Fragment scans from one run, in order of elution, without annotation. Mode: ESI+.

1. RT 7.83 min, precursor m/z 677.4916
strong (>30%): 677.491 365.142
medium (5-30%): 337.108 366.143
weak (<5%): 338.113 675.464 367.150 675.403 149.066

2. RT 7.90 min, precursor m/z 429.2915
strong (>30%): 427.345 225.079 151.077 427.314 179.074
medium (5-30%): 197.084 125.098 207.066 169.087 195.069 121.103 109.101
weak (<5%): 95.090 135.082 133.066 180.078 208.071 161.065

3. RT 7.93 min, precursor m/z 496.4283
strong (>30%): 133.088 89.063 283.180 195.123 261.111 322.347 177.116
medium (5-30%): 184.075 493.352 85.103 479.400 154.089 439.203 284.181 334.104

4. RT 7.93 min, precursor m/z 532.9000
strong (>30%): 531.393
medium (5-30%): 117.093 87.047 175.137
weak (<5%): 99.083 530.379 157.124 495.346 108.083 493.337

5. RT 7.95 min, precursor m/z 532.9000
strong (>30%): 531.392
medium (5-30%): 117.094 175.138 530.377 87.046 235.134 325.202
weak (<5%): 115.074 79.066 531.301

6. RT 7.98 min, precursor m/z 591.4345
strong (>30%): 411.368 412.371
medium (5-30%): 589.437 413.376
weak (<5%): 429.377 591.442 393.355 81.072 157.104 430.382

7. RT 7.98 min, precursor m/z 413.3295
strong (>30%): 413.330
medium (5-30%): 411.366
weak (<5%): 331.222 95.088 145.103 313.212 411.317 175.114 147.119

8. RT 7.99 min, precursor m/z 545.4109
strong (>30%): 545.410
weak (<5%): 337.110 543.333 447.297 389.255 313.198 255.162 543.386 233.079 359.212 89.061 383.295 165.090

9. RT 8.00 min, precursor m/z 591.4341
strong (>30%): 411.368 412.371
medium (5-30%): 589.436
weak (<5%): 413.374 429.378 393.357 430.382 81.072 157.102 591.436

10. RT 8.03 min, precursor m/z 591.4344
strong (>30%): 411.368 589.436 412.370
medium (5-30%): 591.441 429.377
weak (<5%): 413.375 133.088 393.356 157.107 289.256 333.283 430.385

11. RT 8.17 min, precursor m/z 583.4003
strong (>30%): 583.400
weak (<5%): 580.392 389.252 117.091 580.891 581.395 175.137 563.378 313.204 447.295 505.341 115.075 267.158 281.173 261.118 133.087 81.032

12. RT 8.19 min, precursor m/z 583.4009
strong (>30%): 583.401
weak (<5%): 580.391 117.092 175.132 563.381 580.906 581.395 331.215 447.300 448.298 389.254 313.203 371.244 337.106 295.086 506.341 133.090 267.159

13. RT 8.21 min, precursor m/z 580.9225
strong (>30%): 262.998 180.991 235.002
medium (5-30%): 244.986 319.062 449.200 219.007 199.003 264.002 237.053 162.980 375.122 152.996
weak (<5%): 393.136 216.993 117.094 281.009 191.011

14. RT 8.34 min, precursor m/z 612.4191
strong (>30%): 612.423
medium (5-30%): 180.992
weak (<5%): 315.100 175.134 117.090 269.139 609.337 283.262 259.037 317.175 99.010 563.380 167.072 505.342 155.072 609.418 447.305 429.263

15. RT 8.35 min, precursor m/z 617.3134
strong (>30%): 617.313 315.100
medium (5-30%): 269.138 540.010 259.036 179.069 561.248 331.095 389.171 275.032 613.929 477.993 393.976 558.016
weak (<5%): 487.172 177.029 333.110 316.100

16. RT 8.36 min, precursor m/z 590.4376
strong (>30%): 117.092 175.135 397.225 533.254 379.214 323.150 411.365 143.036
medium (5-30%): 180.993 587.425 157.124 233.176 245.103 189.042 115.077 295.158 108.087 87.046

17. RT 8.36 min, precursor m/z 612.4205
strong (>30%): 612.421
medium (5-30%): 180.992
weak (<5%): 609.412 117.091 175.133 609.344 283.266 561.252 233.175 315.104 269.139 155.073 610.412 409.126 275.034 157.122 610.344 331.215

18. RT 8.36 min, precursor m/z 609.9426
strong (>30%): 117.092 180.992 175.134 283.262 389.253 198.999 563.381
medium (5-30%): 607.407 233.172 505.338 157.106 99.009 607.338 284.271 608.441 253.050 155.073 447.299

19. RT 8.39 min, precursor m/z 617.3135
strong (>30%): 617.312
medium (5-30%): 315.098 269.138 540.011 389.174 561.248 613.919 259.038 179.069 275.034 333.110 543.236 475.997 614.428 331.095 477.991
weak (<5%): 167.069 515.246

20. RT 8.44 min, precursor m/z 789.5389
strong (>30%): 789.542
medium (5-30%): 184.074 309.280
weak (<5%): 310.285 551.326 311.289 337.108 365.136 133.086 475.328 552.329 787.544 185.082 89.063 445.238 787.442 786.574 177.114

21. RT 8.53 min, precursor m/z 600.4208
strong (>30%): 115.076
medium (5-30%): 365.139 387.237 311.184 445.285 315.099 527.236 99.084 561.366 503.319 117.092 261.111 545.252 97.064 156.099 471.176 369.221 447.293

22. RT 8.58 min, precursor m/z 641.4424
strong (>30%): 641.441
weak (<5%): 337.106 325.200 117.092 175.135 389.254 297.282 186.127 639.429 447.297 621.424 233.177 505.339 638.928 313.200 563.387 622.429 338.110

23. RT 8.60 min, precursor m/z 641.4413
strong (>30%): 641.442
weak (<5%): 337.109 175.134 389.251 117.092 325.198 447.295 505.340 563.377 331.213 621.422 638.435 313.205 186.124 233.177 448.302 99.082 297.281

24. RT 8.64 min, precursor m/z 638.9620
strong (>30%): 325.202 117.092 447.295 389.253 337.110 175.134 505.340 233.176 157.104 563.380 635.434 87.044 303.147 621.434
medium (5-30%): 186.126 283.268 313.201 429.284

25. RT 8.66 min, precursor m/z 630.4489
strong (>30%): 117.091 389.255 175.134 505.339 447.296 115.076 621.425 331.211 563.384
medium (5-30%): 233.177 157.121 313.198 448.300 506.346 564.384 371.241 186.126 81.033

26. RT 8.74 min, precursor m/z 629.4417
strong (>30%): 115.075
medium (5-30%): 387.238 445.282 173.118 329.197 311.182 626.415 369.226 156.097 627.431 626.914 117.091 561.363 157.126 97.064 116.079 501.304 267.015

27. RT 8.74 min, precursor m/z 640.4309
strong (>30%): 640.433
medium (5-30%): 325.200 337.105 115.076
weak (<5%): 326.204 338.108 637.437 638.430 311.182 313.201 445.280 311.299 157.124 637.373 116.081 621.411

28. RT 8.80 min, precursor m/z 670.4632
strong (>30%): 670.464
weak (<5%): 389.256 117.092 447.297 563.380 505.340 175.136 621.419 157.103 331.212 667.457 365.140 313.201 233.174 115.076 390.261 448.308 371.244

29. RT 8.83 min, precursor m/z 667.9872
strong (>30%): 117.092 175.135 389.258 447.299 505.343 157.106 563.384 233.175 621.424
medium (5-30%): 331.212 186.126 99.081 313.203 365.140 622.427 371.242 115.076 631.182

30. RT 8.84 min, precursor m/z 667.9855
strong (>30%): 117.092 447.299 175.134 389.254 505.338 186.125 563.381 233.175 157.123
medium (5-30%): 621.422 99.082 365.141 157.105 115.076 313.205 622.431 371.241 325.203

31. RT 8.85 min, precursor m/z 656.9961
strong (>30%): 117.093 389.253 447.297 175.134 505.342 563.383 621.423 115.077 233.178 313.202
medium (5-30%): 331.214 157.125 99.080 87.046 255.157 448.301 506.345 622.436

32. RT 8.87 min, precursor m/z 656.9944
strong (>30%): 117.092 115.077 447.295 389.254 505.338 175.133 563.381 621.424 313.202 157.122
medium (5-30%): 233.177 99.082 331.212 654.493 157.106 87.046 108.087 445.285

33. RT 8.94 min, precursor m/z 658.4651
strong (>30%): 115.076
medium (5-30%): 655.440 445.281 387.240 173.118 311.184 117.091 655.937 503.321 175.135 97.066 446.281 329.196 116.079 505.336 156.098 561.367 619.403

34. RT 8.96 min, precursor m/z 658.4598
strong (>30%): 655.435 655.937 115.077 656.433
medium (5-30%): 117.092 387.233 311.187 329.198 97.065 656.937 503.321 561.368 445.283 619.407 447.296 175.132 389.253 156.094

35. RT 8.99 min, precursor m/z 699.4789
strong (>30%): 699.479
weak (<5%): 447.293 117.091 175.132 389.251 563.376 505.334 313.198 679.461 186.122 621.420 311.294 233.175 331.207 390.255 184.074 697.466 506.338

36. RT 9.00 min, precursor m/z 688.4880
strong (>30%): 117.092 175.133 447.293 389.252 505.337 233.174 563.376 621.420 679.462 686.453 313.200
medium (5-30%): 331.210 686.954 99.081 157.122 371.237 115.076 506.342

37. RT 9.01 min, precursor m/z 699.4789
strong (>30%): 699.479
medium (5-30%): 117.091
weak (<5%): 447.294 389.252 175.133 505.337 563.379 186.125 679.462 621.424 233.174 215.146 313.198 331.208 157.102 622.428 564.378 157.123

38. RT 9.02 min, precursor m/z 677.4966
strong (>30%): 365.136 337.105
medium (5-30%): 117.091 366.140 175.133 157.123 87.045 108.085 99.080 115.074 338.110 233.174
weak (<5%): 137.106 166.129 309.228 79.065 215.163 675.442

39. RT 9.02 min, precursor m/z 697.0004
strong (>30%): 117.092 175.133 447.291 389.250 563.376 505.336 621.418 186.124 233.175 679.458 331.210
medium (5-30%): 157.105 99.081 371.237 313.200 564.379 622.419 429.281

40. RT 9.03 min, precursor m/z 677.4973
strong (>30%): 365.136 337.105
medium (5-30%): 117.091 108.086 175.133 366.140 87.044 157.122 233.175 115.075 99.081 338.110 137.106
weak (<5%): 79.064 425.315 166.127 97.064 101.096

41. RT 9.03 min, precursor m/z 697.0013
strong (>30%): 117.091 447.291 389.252 505.333 175.132 233.175 563.380 621.418 679.460 186.124
medium (5-30%): 115.075 313.200 157.102 99.081 506.339 331.210 622.418 157.119

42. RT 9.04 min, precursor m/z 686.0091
strong (>30%): 117.091 175.134 447.294 389.251 505.335 563.374 233.174 621.420 157.122 115.076
medium (5-30%): 313.200 679.461 157.104 108.087 331.210 371.239 99.080 448.296

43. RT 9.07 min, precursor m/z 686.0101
strong (>30%): 117.091 175.133 389.251 505.334 115.075 447.293 563.376 233.175 621.419
medium (5-30%): 679.463 157.121 331.208 108.085 313.199 99.080 186.122 445.276 506.337

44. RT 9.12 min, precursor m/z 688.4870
strong (>30%): 115.076 117.091
medium (5-30%): 157.123 447.291 445.278 505.336 387.236 175.133 503.319 311.183 97.065 389.248 563.376 173.116 329.191 313.197 233.175 679.461

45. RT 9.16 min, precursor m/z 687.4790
strong (>30%): 684.453 684.957 685.457 115.075
medium (5-30%): 685.965 445.280 387.237 311.183 329.193 503.319 447.296 117.089 173.118 563.382 621.422 561.360 99.078 389.258

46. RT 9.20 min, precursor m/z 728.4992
strong (>30%): 728.499
weak (<5%): 389.250 724.968 725.476 505.334 447.292 117.091 563.377 175.133 621.417 679.458 157.104 725.982 186.124 233.174 331.211 506.337 215.144

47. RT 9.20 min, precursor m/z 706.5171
strong (>30%): 365.136 117.090 175.132 108.085
medium (5-30%): 702.955 366.140 87.045 703.458 233.175 115.075 157.122 137.106 99.081 651.336 166.128 703.538 184.074 703.956

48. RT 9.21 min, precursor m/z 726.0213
strong (>30%): 724.468 117.091 175.133 447.291 505.336 389.254 563.378 233.174 679.463 186.124 621.422 157.104 723.394 331.208
medium (5-30%): 313.201 157.121 448.299 99.081

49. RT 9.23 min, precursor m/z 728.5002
strong (>30%): 728.499
weak (<5%): 447.291 505.334 117.091 389.251 563.376 175.133 621.419 679.463 186.124 313.198 157.103 724.971 331.208 233.175 448.296 725.473 680.469

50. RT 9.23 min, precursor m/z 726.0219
strong (>30%): 117.090 447.293 175.133 563.373 505.335 389.250 724.465 621.417 679.460 233.176 157.105 186.124 157.120 331.209
medium (5-30%): 723.394 313.199 115.075 506.336

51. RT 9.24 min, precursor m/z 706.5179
strong (>30%): 365.136 117.091 108.086 175.133 87.044
medium (5-30%): 157.123 115.075 233.176 99.080 137.108 703.457 366.140 702.960 184.073 367.269 159.136 309.227 166.129

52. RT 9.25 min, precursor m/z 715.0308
strong (>30%): 117.091 447.293 175.132 389.250 505.335 621.420 115.075 563.376 233.175 679.459 157.122 331.209
medium (5-30%): 313.200 108.085 157.104 99.081 448.296 87.045

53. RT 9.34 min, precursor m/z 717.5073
strong (>30%): 115.075 713.979 714.479 117.091 387.235
medium (5-30%): 505.338 445.276 175.133 714.986 447.290 389.251 563.375 311.183 561.361 621.420 715.479 157.120 503.315

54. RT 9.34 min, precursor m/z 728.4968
strong (>30%): 728.499
medium (5-30%): 115.075
weak (<5%): 726.983 726.486 505.334 389.249 447.289 175.134 679.454 117.091 337.104 233.173 621.423 563.367 725.407 99.081 157.105 387.234

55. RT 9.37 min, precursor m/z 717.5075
strong (>30%): 713.977 714.479
medium (5-30%): 714.987 115.076 713.478 715.486 389.249 445.277
weak (<5%): 387.238 175.133 505.333 447.288 173.118 157.123 311.183 563.383 679.456 621.417

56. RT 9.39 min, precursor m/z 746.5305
strong (>30%): 175.133 117.091 389.251 505.333 447.293 563.377 621.421 233.176 679.456 157.120 331.211 313.197
medium (5-30%): 737.508 157.107 115.075 184.073 186.125 448.296

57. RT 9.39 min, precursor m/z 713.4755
strong (>30%): 713.477
medium (5-30%): 87.044
weak (<5%): 563.380 690.473 117.091 621.415 447.292 157.124 679.458 115.074 175.132 505.336 337.102 709.964 99.081 233.176 475.292 203.128

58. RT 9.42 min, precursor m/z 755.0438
strong (>30%): 175.132 447.295 505.334 117.091 389.252 563.377 621.421 679.462 233.176 186.125 737.504 157.121 157.105 313.199 331.209 215.145
medium (5-30%): 622.421 564.379

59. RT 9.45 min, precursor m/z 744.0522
strong (>30%): 117.091 447.293 175.132 505.334 389.251 563.375 621.419 679.459 233.175 157.122 115.075 737.504 99.080 186.124 331.209
medium (5-30%): 313.199 506.340 622.422

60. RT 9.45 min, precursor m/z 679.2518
strong (>30%): 365.136 337.105
medium (5-30%): 366.140 184.073 338.108 677.466
weak (<5%): 367.141 185.077 243.099 676.447 339.111 676.952

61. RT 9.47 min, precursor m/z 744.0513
strong (>30%): 117.091 447.292 505.335 175.133 389.252 563.377 621.418 115.075 679.459 233.174 737.502 157.122 331.207
medium (5-30%): 99.080 157.104 186.124 313.199 108.085

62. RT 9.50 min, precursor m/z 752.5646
strong (>30%): 447.291 175.132 117.091 505.334 115.075 563.376 389.251 679.459 621.418 186.124 737.502 233.175 157.122 313.198 157.104 448.294 387.236 445.274

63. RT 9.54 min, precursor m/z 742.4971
strong (>30%): 742.498
medium (5-30%): 115.075 117.090 387.234 389.249 175.134 505.337 447.294 563.375 621.415 445.275
weak (<5%): 157.125 233.175 679.465 503.316 737.504 87.045 313.201

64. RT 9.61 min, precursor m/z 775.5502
strong (>30%): 117.091 447.293 505.336 389.252 175.133 563.375 233.174 621.419 679.459 157.122 186.125
medium (5-30%): 737.502 115.075 157.104 99.081 564.378 313.199 331.208

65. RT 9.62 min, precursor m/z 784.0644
strong (>30%): 117.091 447.292 505.334 389.252 175.132 563.376 621.418 679.460 186.123 233.174 184.073 737.503 157.104 157.121 215.145
medium (5-30%): 564.383 680.463 115.075

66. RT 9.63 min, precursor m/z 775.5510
strong (>30%): 117.091 175.133 505.336 447.293 389.251 563.375 621.420 679.462 233.175 157.121 737.504 115.075 99.081 186.125
medium (5-30%): 157.104 331.210 448.296 313.198

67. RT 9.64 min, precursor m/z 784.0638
strong (>30%): 447.294 175.132 117.091 563.375 621.417 505.336 389.252 679.462 186.124 233.175 737.503 157.121 157.104 184.073
medium (5-30%): 215.145 680.463 115.075 331.208

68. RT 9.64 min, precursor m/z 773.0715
strong (>30%): 117.091 505.335 447.292 175.133 389.250 621.420 563.376 115.075 679.461 157.122 233.174 737.501
medium (5-30%): 331.207 157.105 186.125 313.199 99.081 506.340

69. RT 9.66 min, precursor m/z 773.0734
strong (>30%): 117.091 447.293 175.132 505.335 389.251 563.377 621.417 679.461 115.075 737.502 233.175 157.122 157.104 331.209
medium (5-30%): 186.124 99.080 503.318 622.421

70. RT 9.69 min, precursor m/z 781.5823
strong (>30%): 447.294 117.091 505.334 563.376 175.133 389.252 621.419 679.460 115.075 186.125 737.504 233.173 157.105 157.118 331.208
medium (5-30%): 564.381 503.317 622.422

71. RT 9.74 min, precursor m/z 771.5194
strong (>30%): 771.518
medium (5-30%): 117.091 115.075 447.292 175.133 505.333 563.378 621.417 87.044 679.459 389.251 157.121 737.502 233.174 99.081 387.236
weak (<5%): 445.279 619.401

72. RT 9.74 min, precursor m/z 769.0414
strong (>30%): 115.076 87.044 117.090 175.133 157.122 233.174 108.086 99.079 679.460
medium (5-30%): 447.293 203.127 737.499 445.279 200.123 749.019 475.288 417.246 389.252

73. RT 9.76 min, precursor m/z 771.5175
strong (>30%): 771.517
medium (5-30%): 117.091 87.043 447.294 175.133 115.075 389.252
weak (<5%): 679.460 505.336 563.376 621.420 99.080 445.277 184.073 737.497 157.105 157.120 417.242

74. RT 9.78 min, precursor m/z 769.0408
strong (>30%): 117.092 87.045 115.076 175.133 475.283 233.174 417.251 157.122 591.376 737.502 621.422 200.120 359.205 99.081 447.292
medium (5-30%): 563.373 184.073 649.423

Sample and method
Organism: Homo sapiens
MS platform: maXis
Preparation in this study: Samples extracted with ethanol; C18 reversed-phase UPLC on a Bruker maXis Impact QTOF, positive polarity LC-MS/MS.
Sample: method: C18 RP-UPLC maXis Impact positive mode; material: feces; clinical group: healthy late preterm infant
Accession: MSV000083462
